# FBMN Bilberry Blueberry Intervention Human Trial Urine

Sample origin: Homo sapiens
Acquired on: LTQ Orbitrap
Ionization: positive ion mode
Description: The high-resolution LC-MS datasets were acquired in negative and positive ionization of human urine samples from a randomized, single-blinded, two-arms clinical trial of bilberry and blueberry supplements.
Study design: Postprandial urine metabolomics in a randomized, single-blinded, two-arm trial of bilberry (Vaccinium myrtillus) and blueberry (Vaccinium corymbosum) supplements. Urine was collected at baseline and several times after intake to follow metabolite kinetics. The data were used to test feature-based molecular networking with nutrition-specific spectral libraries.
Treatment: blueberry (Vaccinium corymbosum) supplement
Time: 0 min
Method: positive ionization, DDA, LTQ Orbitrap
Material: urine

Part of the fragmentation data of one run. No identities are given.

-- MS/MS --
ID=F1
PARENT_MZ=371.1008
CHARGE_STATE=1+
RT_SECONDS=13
pic 90.9838 / 13
pic 90.9943 / 17
pic 91.0086 / 11
pic 91.0125 / 10
pic 91.0188 / 11
pic 91.0325 / 13
pic 91.0468 / 13
pic 91.0586 / 13
pic 91.0659 / 11
pic 91.0772 / 11
pic 91.0839 / 11
pic 91.0918 / 12
pic 127.0844 / 15
pic 127.1083 / 10
pic 127.1255 / 10
pic 127.1434 / 10
pic 127.1513 / 8
pic 143.0374 / 12
pic 189.8247 / 13
pic 189.8436 / 14
pic 189.8683 / 10
pic 189.9199 / 15
pic 189.9532 / 11
pic 189.9813 / 20
pic 190.0193 / 9
pic 190.0409 / 9
pic 190.0646 / 9
pic 191.7733 / 17
pic 199.8827 / 8
pic 200.7748 / 15
pic 262.8185 / 15
pic 307.6878 / 13
pic 341.7025 / 9
pic 343.2723 / 14
pic 348.9312 / 12
pic 355.0691 / 100

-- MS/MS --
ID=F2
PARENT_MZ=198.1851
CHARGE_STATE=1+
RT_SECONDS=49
pic 81.0696 / 1
pic 83.0849 / 2
pic 84.9593 / 56
pic 90.9952 / 1
pic 91.0058 / 2
pic 91.0176 / 2
pic 91.0305 / 2
pic 91.0377 / 3
pic 91.0610 / 2
pic 91.0879 / 2
pic 91.1032 / 2
pic 91.1283 / 1
pic 93.0698 / 1
pic 107.0849 / 1
pic 114.9548 / 4
pic 124.9389 / 1
pic 127.1180 / 1
pic 127.1255 / 1
pic 127.1365 / 2
pic 127.1677 / 1
pic 142.9500 / 3
pic 143.0312 / 2
pic 154.9498 / 7
pic 156.9780 / 1
pic 170.0222 / 1
pic 170.9447 / 100
pic 174.9744 / 1
pic 188.9551 / 28
pic 189.8444 / 1
pic 189.8695 / 2
pic 189.8894 / 2
pic 189.9070 / 2
pic 189.9620 / 2
pic 189.9849 / 2
pic 190.0197 / 2
pic 190.0969 / 1

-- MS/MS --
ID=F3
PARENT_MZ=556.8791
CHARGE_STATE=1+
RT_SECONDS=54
pic 143.0323 / 8
pic 156.9786 / 4
pic 168.1290 / 3
pic 173.0687 / 4
pic 189.8627 / 11
pic 189.8830 / 3
pic 189.9008 / 5
pic 189.9382 / 11
pic 189.9911 / 4
pic 190.0332 / 7
pic 190.0515 / 7
pic 190.1086 / 7
pic 190.1258 / 5
pic 190.1590 / 4
pic 190.2035 / 4
pic 199.8779 / 6
pic 200.7703 / 11
pic 262.8274 / 5
pic 265.0276 / 3
pic 282.7587 / 3
pic 307.6772 / 6
pic 313.8220 / 4
pic 313.9728 / 6
pic 314.0113 / 4
pic 314.1635 / 5
pic 343.2811 / 5
pic 348.9184 / 6
pic 353.8641 / 3
pic 418.4959 / 3
pic 420.8324 / 10
pic 467.0621 / 5
pic 467.2332 / 14
pic 474.9141 / 6
pic 488.8192 / 100
pic 510.8136 / 4
pic 522.4430 / 4

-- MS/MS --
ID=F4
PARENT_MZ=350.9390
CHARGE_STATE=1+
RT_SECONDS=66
pic 90.9853 / 6
pic 90.9973 / 6
pic 91.0024 / 9
pic 91.0107 / 8
pic 91.0170 / 12
pic 91.0237 / 9
pic 91.0325 / 9
pic 91.0608 / 10
pic 91.0688 / 6
pic 91.0754 / 7
pic 91.0845 / 9
pic 91.1069 / 7
pic 91.1106 / 6
pic 91.1218 / 8
pic 127.1135 / 8
pic 127.1299 / 7
pic 143.0347 / 9
pic 158.9121 / 44
pic 189.8548 / 8
pic 189.8737 / 9
pic 189.8958 / 8
pic 189.9544 / 10
pic 189.9775 / 6
pic 190.0063 / 6
pic 190.0789 / 8
pic 190.1168 / 8
pic 190.1503 / 6
pic 191.7682 / 9
pic 200.7698 / 8
pic 215.0166 / 6
pic 230.9898 / 19
pic 252.9716 / 100
pic 262.8243 / 7
pic 307.6794 / 6
pic 312.9104 / 6
pic 343.2818 / 10

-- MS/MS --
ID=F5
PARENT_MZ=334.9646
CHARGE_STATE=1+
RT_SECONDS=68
pic 90.9849 / 5
pic 90.9917 / 5
pic 91.0034 / 6
pic 91.0091 / 5
pic 91.0166 / 5
pic 91.0279 / 9
pic 91.0350 / 7
pic 91.0502 / 4
pic 91.0561 / 7
pic 91.0848 / 6
pic 91.0991 / 4
pic 91.1118 / 5
pic 127.1013 / 5
pic 127.1140 / 6
pic 127.1330 / 7
pic 127.1600 / 4
pic 143.0373 / 6
pic 156.9831 / 3
pic 189.8673 / 5
pic 189.8807 / 4
pic 189.9020 / 5
pic 189.9147 / 4
pic 189.9510 / 7
pic 189.9787 / 5
pic 190.0120 / 5
pic 190.0860 / 6
pic 190.1605 / 3
pic 191.7728 / 6
pic 199.8799 / 4
pic 200.7743 / 6
pic 215.0158 / 39
pic 236.9975 / 100
pic 296.9361 / 4
pic 307.6858 / 5
pic 313.9906 / 3
pic 314.1141 / 3

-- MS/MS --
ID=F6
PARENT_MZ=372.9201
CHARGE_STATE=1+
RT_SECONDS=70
pic 90.9973 / 13
pic 91.0036 / 19
pic 91.0164 / 11
pic 91.0277 / 11
pic 91.0357 / 20
pic 91.0413 / 16
pic 91.0603 / 15
pic 91.0700 / 9
pic 91.0853 / 16
pic 91.1095 / 9
pic 91.1279 / 9
pic 127.0917 / 12
pic 127.1148 / 10
pic 127.1329 / 19
pic 127.1443 / 9
pic 143.0299 / 15
pic 156.9760 / 12
pic 180.8938 / 100
pic 189.8441 / 10
pic 189.8692 / 16
pic 189.9029 / 18
pic 189.9532 / 13
pic 189.9800 / 12
pic 189.9968 / 13
pic 190.0147 / 13
pic 190.0930 / 12
pic 190.1618 / 10
pic 199.8819 / 13
pic 200.7720 / 17
pic 252.9702 / 16
pic 262.8087 / 18
pic 274.9533 / 42
pic 307.6721 / 12
pic 343.2566 / 16
pic 354.9102 / 14
pic 357.0680 / 11

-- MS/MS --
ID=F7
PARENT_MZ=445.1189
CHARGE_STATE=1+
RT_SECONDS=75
pic 127.0942 / 9
pic 127.1054 / 10
pic 127.1161 / 9
pic 127.1355 / 9
pic 127.1603 / 8
pic 143.0260 / 11
pic 156.8837 / 6
pic 156.9712 / 7
pic 174.8508 / 6
pic 189.8439 / 9
pic 189.8651 / 11
pic 189.8842 / 12
pic 189.9063 / 12
pic 189.9631 / 12
pic 189.9840 / 7
pic 190.0035 / 9
pic 190.0338 / 11
pic 190.0919 / 11
pic 190.1086 / 7
pic 190.1451 / 6
pic 190.1710 / 8
pic 190.1835 / 6
pic 199.8826 / 7
pic 200.7687 / 15
pic 262.8103 / 13
pic 313.8328 / 6
pic 313.8586 / 7
pic 313.9028 / 6
pic 314.0237 / 6
pic 314.3177 / 5
pic 341.0174 / 9
pic 343.2617 / 11
pic 348.9334 / 8
pic 353.1857 / 9
pic 399.7564 / 6
pic 429.0876 / 100

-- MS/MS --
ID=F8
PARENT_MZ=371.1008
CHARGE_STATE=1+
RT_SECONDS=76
pic 90.9816 / 6
pic 90.9912 / 6
pic 90.9997 / 9
pic 91.0066 / 13
pic 91.0166 / 10
pic 91.0301 / 13
pic 91.0371 / 13
pic 91.0492 / 6
pic 91.0515 / 6
pic 91.0610 / 11
pic 91.0883 / 11
pic 91.1039 / 8
pic 91.1152 / 10
pic 91.1289 / 8
pic 127.0950 / 10
pic 127.1073 / 8
pic 127.1189 / 7
pic 127.1369 / 11
pic 127.1676 / 10
pic 136.0610 / 7
pic 143.0265 / 9
pic 156.9720 / 6
pic 189.8735 / 11
pic 189.9067 / 12
pic 189.9619 / 10
pic 189.9836 / 7
pic 190.0206 / 10
pic 190.0436 / 7
pic 190.0969 / 10
pic 200.7709 / 11
pic 262.8096 / 10
pic 307.6649 / 7
pic 313.8944 / 6
pic 314.0175 / 8
pic 343.2606 / 9
pic 355.0690 / 100

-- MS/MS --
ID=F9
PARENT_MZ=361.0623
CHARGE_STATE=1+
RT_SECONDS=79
pic 90.9974 / 4
pic 91.0038 / 3
pic 91.0216 / 7
pic 91.0373 / 5
pic 91.0472 / 3
pic 91.0507 / 3
pic 91.0624 / 8
pic 91.0760 / 4
pic 91.0934 / 4
pic 91.1187 / 6
pic 127.1184 / 4
pic 127.1300 / 5
pic 127.1720 / 5
pic 143.0248 / 5
pic 169.0352 / 100
pic 173.0597 / 6
pic 185.0918 / 3
pic 189.8868 / 5
pic 189.9310 / 4
pic 189.9659 / 6
pic 190.0306 / 6
pic 190.0603 / 4
pic 190.0838 / 4
pic 190.1615 / 3
pic 200.7728 / 6
pic 244.1301 / 4
pic 262.8104 / 5
pic 314.0244 / 3
pic 314.2106 / 3
pic 314.3787 / 3
pic 315.1338 / 3
pic 341.6880 / 4
pic 343.1960 / 13
pic 343.2621 / 5
pic 348.9265 / 3
pic 353.1823 / 8

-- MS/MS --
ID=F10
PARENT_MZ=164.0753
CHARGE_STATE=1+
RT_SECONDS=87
pic 51.9065 / 1
pic 51.9325 / 1
pic 53.9949 / 1
pic 70.9213 / 2
pic 76.9236 / 2
pic 77.0832 / 1
pic 84.8952 / 2
pic 84.9496 / 1
pic 90.9661 / 2
pic 90.9856 / 2
pic 90.9900 / 2
pic 91.0000 / 2
pic 91.0070 / 4
pic 91.0141 / 5
pic 91.0190 / 2
pic 91.0274 / 5
pic 91.0362 / 3
pic 91.0566 / 4
pic 91.0645 / 3
pic 91.0736 / 2
pic 91.0792 / 3
pic 91.0854 / 2
pic 91.0882 / 3
pic 91.1021 / 1
pic 91.1128 / 3
pic 122.0266 / 3
pic 122.0710 / 12
pic 127.0696 / 2
pic 127.1084 / 2
pic 127.1180 / 3
pic 127.1343 / 3
pic 127.1599 / 2
pic 143.0407 / 4
pic 147.0470 / 100
pic 156.9885 / 3

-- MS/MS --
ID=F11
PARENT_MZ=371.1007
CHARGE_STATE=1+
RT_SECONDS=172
pic 90.9612 / 8
pic 90.9677 / 9
pic 90.9798 / 8
pic 90.9907 / 13
pic 90.9948 / 15
pic 91.0088 / 15
pic 91.0245 / 7
pic 91.0311 / 12
pic 91.0455 / 8
pic 91.0586 / 7
pic 91.0641 / 7
pic 91.0703 / 6
pic 91.0831 / 10
pic 91.1078 / 7
pic 127.0384 / 7
pic 127.0820 / 14
pic 127.1054 / 8
pic 127.1244 / 10
pic 127.1663 / 9
pic 143.0258 / 10
pic 156.9718 / 6
pic 189.8180 / 12
pic 189.8377 / 11
pic 189.8610 / 7
pic 189.8934 / 12
pic 189.9193 / 11
pic 189.9762 / 11
pic 189.9899 / 9
pic 199.8285 / 6
pic 200.7720 / 13
pic 262.8157 / 13
pic 313.7310 / 6
pic 313.8836 / 6
pic 343.2710 / 11
pic 348.9276 / 6
pic 355.0692 / 100

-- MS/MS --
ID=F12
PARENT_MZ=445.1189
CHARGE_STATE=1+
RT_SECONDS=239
pic 127.0829 / 6
pic 127.1202 / 12
pic 127.1313 / 12
pic 127.1639 / 11
pic 143.0273 / 9
pic 156.9728 / 7
pic 189.8713 / 10
pic 189.8871 / 11
pic 189.9126 / 6
pic 189.9315 / 11
pic 189.9490 / 6
pic 189.9646 / 12
pic 190.0151 / 7
pic 190.0509 / 11
pic 190.0806 / 15
pic 190.1313 / 9
pic 190.1398 / 8
pic 190.1564 / 12
pic 190.2056 / 7
pic 199.8770 / 9
pic 200.7654 / 16
pic 210.1075 / 5
pic 236.1272 / 5
pic 262.8170 / 13
pic 279.1685 / 6
pic 283.1514 / 5
pic 314.0104 / 8
pic 314.0591 / 5
pic 314.2005 / 5
pic 316.8279 / 5
pic 336.6826 / 5
pic 341.0158 / 13
pic 343.2694 / 13
pic 359.0244 / 7
pic 383.8097 / 5
pic 429.0876 / 100

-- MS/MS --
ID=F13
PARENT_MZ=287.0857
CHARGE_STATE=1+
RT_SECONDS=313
pic 70.9210 / 4
pic 90.9809 / 3
pic 90.9859 / 3
pic 90.9999 / 4
pic 91.0053 / 7
pic 91.0136 / 5
pic 91.0244 / 8
pic 91.0302 / 4
pic 91.0632 / 6
pic 91.0996 / 3
pic 91.1093 / 4
pic 91.1248 / 3
pic 127.0942 / 3
pic 127.1059 / 6
pic 127.1267 / 5
pic 127.1346 / 3
pic 127.1686 / 5
pic 130.0644 / 15
pic 143.0360 / 5
pic 158.0596 / 15
pic 177.0668 / 100
pic 189.8490 / 4
pic 189.8642 / 6
pic 189.9028 / 4
pic 189.9212 / 3
pic 189.9430 / 5
pic 189.9641 / 5
pic 190.0042 / 4
pic 190.0531 / 5
pic 190.1281 / 4
pic 190.2071 / 3
pic 191.7709 / 5
pic 199.8786 / 4
pic 200.7683 / 7
pic 259.1060 / 4
pic 262.8255 / 5

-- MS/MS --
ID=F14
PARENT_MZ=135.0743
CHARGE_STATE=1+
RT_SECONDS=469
pic 51.9208 / 3
pic 51.9231 / 4
pic 70.9212 / 6
pic 71.0693 / 4
pic 76.9176 / 5
pic 85.0220 / 4
pic 91.0196 / 6
pic 91.0313 / 5
pic 91.0350 / 4
pic 91.0450 / 11
pic 91.0522 / 11
pic 91.0563 / 13
pic 91.0709 / 15
pic 91.0819 / 10
pic 91.1013 / 13
pic 91.1087 / 5
pic 91.1202 / 7
pic 91.1260 / 6
pic 93.0690 / 8
pic 107.0788 / 100
pic 127.1576 / 7
pic 127.1672 / 6

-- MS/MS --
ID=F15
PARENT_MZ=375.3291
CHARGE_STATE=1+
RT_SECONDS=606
pic 91.0322 / 3
pic 91.0484 / 4
pic 91.0585 / 6
pic 91.0644 / 3
pic 91.0769 / 5
pic 91.0829 / 5
pic 91.0892 / 3
pic 91.0983 / 4
pic 91.1115 / 3
pic 91.1210 / 3
pic 91.1277 / 3
pic 97.1006 / 3
pic 109.1009 / 3
pic 127.1689 / 3
pic 143.0261 / 4
pic 156.9717 / 3
pic 189.9630 / 6
pic 189.9820 / 3
pic 190.0031 / 4
pic 190.0328 / 4
pic 190.0640 / 3
pic 190.0778 / 3
pic 190.0922 / 3
pic 190.1199 / 5
pic 190.1531 / 3
pic 190.1977 / 4
pic 190.2264 / 3
pic 200.7610 / 5
pic 211.2053 / 25
pic 262.8167 / 5
pic 313.2368 / 100
pic 314.1194 / 3
pic 314.1801 / 3
pic 314.3125 / 3
pic 343.2710 / 4
pic 348.9244 / 3

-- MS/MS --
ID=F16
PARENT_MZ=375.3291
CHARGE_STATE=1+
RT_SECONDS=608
pic 91.0429 / 4
pic 91.0515 / 3
pic 91.0592 / 6
pic 91.0634 / 5
pic 91.0688 / 3
pic 91.0747 / 4
pic 91.0782 / 4
pic 91.0882 / 3
pic 91.0963 / 3
pic 91.1016 / 5
pic 91.1129 / 4
pic 127.1684 / 3
pic 137.1326 / 3
pic 143.0371 / 5
pic 156.9842 / 3
pic 189.9694 / 3
pic 189.9935 / 3
pic 190.0090 / 3
pic 190.0198 / 3
pic 190.0389 / 5
pic 190.0523 / 4
pic 190.1143 / 3
pic 190.1347 / 3
pic 190.1658 / 3
pic 190.1899 / 4
pic 191.7718 / 5
pic 199.8764 / 3
pic 200.7599 / 5
pic 211.2052 / 27
pic 262.8191 / 3
pic 307.6888 / 4
pic 313.2367 / 100
pic 314.1654 / 3
pic 341.6945 / 3
pic 343.2728 / 4
pic 353.2122 / 3

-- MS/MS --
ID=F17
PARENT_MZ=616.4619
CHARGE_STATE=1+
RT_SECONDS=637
pic 156.9751 / 5
pic 168.2007 / 4
pic 173.0648 / 5
pic 189.9141 / 6
pic 189.9322 / 7
pic 189.9678 / 9
pic 190.0130 / 8
pic 190.0414 / 8
pic 190.0637 / 5
pic 190.0815 / 8
pic 190.1200 / 5
pic 190.1407 / 6
pic 190.1566 / 4
pic 190.1811 / 4
pic 190.1991 / 4
pic 190.2184 / 5
pic 199.8806 / 5
pic 200.7649 / 11
pic 229.2160 / 7
pic 241.1807 / 4
pic 262.8117 / 6
pic 273.2434 / 5
pic 307.6705 / 7
pic 314.1057 / 6
pic 314.2258 / 5
pic 343.2661 / 7
pic 402.4188 / 3
pic 459.2820 / 6
pic 467.0680 / 4
pic 467.2201 / 20
pic 474.9263 / 6
pic 511.3879 / 4
pic 555.4061 / 5
pic 572.1102 / 16
pic 582.7348 / 3
pic 599.4354 / 100

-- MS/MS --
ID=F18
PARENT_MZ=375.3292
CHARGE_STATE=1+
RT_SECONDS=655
pic 90.9887 / 8
pic 91.0071 / 12
pic 91.0128 / 12
pic 91.0201 / 12
pic 91.0312 / 15
pic 91.0371 / 15
pic 91.0594 / 8
pic 91.0705 / 14
pic 91.0784 / 8
pic 91.0897 / 11
pic 91.1062 / 9
pic 91.1157 / 12
pic 127.1043 / 7
pic 127.1164 / 13
pic 127.1367 / 17
pic 143.0274 / 8
pic 173.0624 / 6
pic 189.8662 / 11
pic 189.8809 / 11
pic 189.9113 / 10
pic 189.9607 / 15
pic 189.9836 / 8
pic 190.0198 / 10
pic 190.0683 / 12
pic 190.0934 / 9
pic 190.1442 / 10
pic 200.7623 / 13
pic 211.2041 / 26
pic 262.8185 / 10
pic 313.2365 / 100
pic 314.0012 / 7
pic 314.1172 / 6
pic 341.7018 / 40
pic 343.2795 / 9
pic 348.9313 / 7
pic 353.1846 / 9

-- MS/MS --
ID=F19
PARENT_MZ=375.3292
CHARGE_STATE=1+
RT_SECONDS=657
pic 91.0031 / 10
pic 91.0261 / 19
pic 91.0341 / 9
pic 91.0410 / 12
pic 91.0448 / 10
pic 91.0513 / 9
pic 91.0702 / 11
pic 91.0779 / 9
pic 91.1030 / 8
pic 91.1136 / 8
pic 91.1279 / 7
pic 127.1222 / 9
pic 127.1381 / 11
pic 127.1558 / 9
pic 127.1652 / 9
pic 143.0332 / 9
pic 189.8739 / 8
pic 189.9021 / 14
pic 189.9372 / 9
pic 189.9510 / 10
pic 189.9687 / 9
pic 189.9801 / 10
pic 190.0078 / 8
pic 190.0457 / 12
pic 190.0674 / 9
pic 190.0926 / 8
pic 190.1196 / 10
pic 191.7681 / 12
pic 199.8780 / 7
pic 211.2054 / 20
pic 262.8078 / 12
pic 307.6787 / 7
pic 313.2368 / 100
pic 341.6904 / 39
pic 343.2532 / 10
pic 348.9172 / 8

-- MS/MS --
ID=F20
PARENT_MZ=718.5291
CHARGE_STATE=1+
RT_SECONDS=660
pic 189.9046 / 9
pic 189.9246 / 14
pic 189.9624 / 13
pic 190.0088 / 13
pic 190.0658 / 9
pic 190.0964 / 11
pic 190.1131 / 13
pic 190.1716 / 8
pic 190.1893 / 11
pic 199.8788 / 6
pic 200.7593 / 16
pic 262.8150 / 13
pic 310.0285 / 6
pic 313.9466 / 5
pic 314.0652 / 9
pic 314.1753 / 6
pic 314.2633 / 7
pic 341.6707 / 42
pic 343.2673 / 14
pic 353.1839 / 24
pic 383.8054 / 7
pic 408.9859 / 6
pic 436.3901 / 6
pic 467.2242 / 31
pic 467.4308 / 6
pic 474.9374 / 13
pic 480.7227 / 34
pic 499.3826 / 5
pic 547.3347 / 10
pic 566.2764 / 7
pic 615.1883 / 6
pic 615.6118 / 6
pic 672.8005 / 27
pic 683.8973 / 8
pic 692.2369 / 27
pic 701.5040 / 100

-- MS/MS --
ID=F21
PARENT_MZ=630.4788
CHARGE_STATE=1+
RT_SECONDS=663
pic 189.8573 / 2
pic 189.9158 / 3
pic 189.9307 / 4
pic 189.9707 / 2
pic 189.9908 / 2
pic 190.0076 / 3
pic 190.0302 / 3
pic 190.0504 / 3
pic 190.0892 / 3
pic 190.1213 / 4
pic 190.1697 / 3
pic 190.1972 / 3
pic 199.8765 / 2
pic 221.1396 / 2
pic 243.2318 / 6
pic 262.8098 / 5
pic 265.1641 / 2
pic 287.2579 / 8
pic 309.1914 / 3
pic 313.9175 / 2
pic 313.9557 / 2
pic 314.0728 / 2
pic 314.2129 / 2
pic 341.6701 / 13
pic 343.2616 / 4
pic 353.2122 / 3
pic 397.2416 / 2
pic 459.2788 / 12
pic 467.2154 / 9
pic 525.3972 / 3
pic 569.4268 / 4
pic 572.1146 / 8
pic 613.4504 / 100
pic 615.1362 / 2
pic 615.8298 / 2
pic 616.2929 / 2

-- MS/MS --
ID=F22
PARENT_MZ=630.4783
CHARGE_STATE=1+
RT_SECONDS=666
pic 189.9447 / 10
pic 189.9687 / 16
pic 190.0031 / 9
pic 190.0185 / 9
pic 190.0447 / 16
pic 190.0725 / 9
pic 190.1053 / 15
pic 190.1372 / 10
pic 190.1546 / 16
pic 190.2127 / 9
pic 199.8748 / 9
pic 200.7621 / 20
pic 257.8299 / 7
pic 262.8093 / 19
pic 283.7873 / 8
pic 283.9756 / 8
pic 307.6680 / 11
pic 314.1385 / 10
pic 315.7843 / 7
pic 316.1121 / 8
pic 343.2602 / 11
pic 343.3393 / 8
pic 348.9149 / 11
pic 353.1913 / 7
pic 358.1607 / 7
pic 375.9960 / 7
pic 383.7866 / 9
pic 459.2776 / 12
pic 467.2165 / 32
pic 474.9151 / 15
pic 563.3220 / 8
pic 572.1099 / 30
pic 613.4512 / 100
pic 615.6124 / 9
pic 615.7467 / 8
pic 616.2004 / 7

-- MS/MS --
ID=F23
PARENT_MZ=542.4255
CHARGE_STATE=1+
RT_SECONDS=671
pic 143.0245 / 14
pic 156.9701 / 7
pic 170.9831 / 7
pic 189.1676 / 6
pic 189.9210 / 12
pic 189.9360 / 21
pic 189.9769 / 14
pic 190.0077 / 17
pic 190.0554 / 13
pic 190.0949 / 17
pic 190.1286 / 14
pic 190.1439 / 8
pic 190.1755 / 12
pic 190.2030 / 13
pic 199.8806 / 8
pic 200.7617 / 20
pic 262.8165 / 16
pic 307.6635 / 13
pic 314.0784 / 10
pic 314.1315 / 7
pic 314.2666 / 9
pic 341.3439 / 7
pic 341.6509 / 33
pic 341.6843 / 17
pic 343.2712 / 14
pic 353.1846 / 10
pic 371.2260 / 7
pic 467.0882 / 7
pic 467.2290 / 43
pic 474.9428 / 8
pic 511.1938 / 8
pic 525.3978 / 100

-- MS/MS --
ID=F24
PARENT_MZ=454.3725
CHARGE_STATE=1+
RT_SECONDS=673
pic 127.1534 / 6
pic 127.1651 / 8
pic 140.8296 / 5
pic 143.0358 / 4
pic 143.0420 / 4
pic 189.9183 / 4
pic 189.9345 / 8
pic 189.9539 / 11
pic 189.9889 / 7
pic 190.0332 / 9
pic 190.0595 / 7
pic 190.0921 / 6
pic 190.1416 / 12
pic 190.1713 / 5
pic 190.1995 / 5
pic 190.2172 / 6
pic 190.2460 / 4
pic 199.8842 / 6
pic 218.9006 / 4
pic 254.1317 / 3
pic 262.8243 / 11
pic 307.6667 / 6
pic 313.9565 / 4
pic 313.9861 / 4
pic 314.1298 / 7
pic 314.3115 / 7
pic 341.6505 / 31
pic 341.7600 / 7
pic 343.2804 / 11
pic 353.1108 / 4
pic 353.2394 / 6
pic 363.7881 / 11
pic 383.7729 / 5
pic 396.1509 / 4
pic 437.3464 / 100
pic 450.0573 / 4

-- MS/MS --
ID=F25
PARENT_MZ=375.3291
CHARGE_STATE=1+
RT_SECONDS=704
pic 90.9988 / 8
pic 91.0047 / 9
pic 91.0128 / 10
pic 91.0197 / 14
pic 91.0260 / 19
pic 91.0333 / 8
pic 91.0414 / 22
pic 91.0497 / 12
pic 91.0691 / 13
pic 91.0782 / 10
pic 91.0929 / 10
pic 91.1027 / 11
pic 91.1267 / 12
pic 127.1229 / 11
pic 127.1377 / 12
pic 127.1547 / 11
pic 127.1647 / 8
pic 143.0276 / 15
pic 156.9754 / 9
pic 189.8752 / 11
pic 189.8975 / 14
pic 189.9364 / 12
pic 189.9787 / 12
pic 190.0077 / 13
pic 190.0460 / 13
pic 190.0678 / 8
pic 190.0866 / 14
pic 190.1465 / 8
pic 199.8759 / 9
pic 211.2057 / 18
pic 262.8250 / 13
pic 307.6665 / 11
pic 313.2365 / 100
pic 314.0338 / 8
pic 341.7027 / 47
pic 343.2776 / 11

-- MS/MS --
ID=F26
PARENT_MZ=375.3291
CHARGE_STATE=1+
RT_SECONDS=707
pic 90.9956 / 9
pic 91.0026 / 8
pic 91.0128 / 14
pic 91.0201 / 19
pic 91.0274 / 12
pic 91.0403 / 19
pic 91.0471 / 13
pic 91.0577 / 11
pic 91.0677 / 14
pic 91.0917 / 8
pic 91.0999 / 15
pic 91.1100 / 7
pic 91.1251 / 11
pic 127.1143 / 9
pic 127.1286 / 10
pic 127.1497 / 13
pic 143.0312 / 8
pic 189.8617 / 9
pic 189.8928 / 13
pic 189.9253 / 7
pic 189.9389 / 15
pic 189.9765 / 16
pic 190.0052 / 9
pic 190.0358 / 17
pic 190.0824 / 12
pic 190.1111 / 12
pic 190.1871 / 10
pic 199.8767 / 11
pic 211.2056 / 26
pic 262.8149 / 11
pic 313.2368 / 100
pic 313.9486 / 7
pic 314.0291 / 8
pic 341.6947 / 39
pic 343.2653 / 12
pic 353.1904 / 15

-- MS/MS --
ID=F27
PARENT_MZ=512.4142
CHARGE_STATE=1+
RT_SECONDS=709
pic 143.0304 / 17
pic 144.9409 / 5
pic 168.8188 / 7
pic 189.8367 / 10
pic 189.8622 / 10
pic 189.8950 / 9
pic 189.9384 / 19
pic 189.9634 / 10
pic 189.9910 / 10
pic 190.0122 / 5
pic 190.0332 / 15
pic 190.0551 / 13
pic 190.1089 / 10
pic 190.1290 / 11
pic 190.1685 / 8
pic 190.1877 / 8
pic 192.1689 / 7
pic 199.8736 / 14
pic 204.9367 / 6
pic 214.0275 / 5
pic 218.7536 / 5
pic 262.8077 / 16
pic 264.2131 / 6
pic 307.6704 / 12
pic 313.9603 / 10
pic 314.1624 / 11
pic 341.6522 / 49
pic 343.2587 / 14
pic 348.9281 / 8
pic 355.1066 / 7
pic 439.4324 / 6
pic 467.2107 / 35
pic 474.9281 / 11
pic 495.3880 / 100
